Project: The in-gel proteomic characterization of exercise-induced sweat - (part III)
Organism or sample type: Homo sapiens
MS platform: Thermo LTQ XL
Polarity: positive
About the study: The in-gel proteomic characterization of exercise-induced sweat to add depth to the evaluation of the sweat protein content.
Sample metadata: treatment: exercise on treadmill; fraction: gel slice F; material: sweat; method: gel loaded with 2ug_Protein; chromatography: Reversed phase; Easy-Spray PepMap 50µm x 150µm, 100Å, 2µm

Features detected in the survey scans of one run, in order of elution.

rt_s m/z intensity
2738 1139.088 4.3e4
2738 1068.316 4.2e4
2738 1114.379 3.0e4
2738 1144.093 2.9e4
2738 1097.079 2.9e4
2738 560.784 2.8e4
2738 1171.616 2.7e4
2738 1001.750 2.3e4
2738 503.106 2.0e4
2738 1395.722 1.8e4
2746 962.582 3.5e4
2746 946.991 3.3e4
2746 1207.904 2.5e4
2746 1119.005 1.7e4
2754 366.139 6.4e4
2754 1370.344 4.1e4
2754 1370.094 2.8e4
2754 1238.299 2.0e4
2770 1050.350 6.0e4
2770 1420.341 5.4e4
2770 1136.476 4.5e4
2770 1136.875 3.9e4
2770 1420.596 3.6e4
2770 1122.291 2.7e4
2770 1122.690 2.3e4
2770 1122.489 2.0e4
2770 725.544 1.7e4
2770 1214.597 1.5e4
2770 1366.093 1.5e4
2778 1044.543 7.4e4
2778 850.910 5.3e4
2778 899.975 5.3e4
2778 1093.279 3.8e4
2778 1045.144 3.3e4
2778 1045.345 2.8e4
2778 1420.840 2.5e4
2778 1142.592 2.3e4
2778 1144.910 1.8e4
2778 934.142 1.4e4
2778 949.655 1.2e4
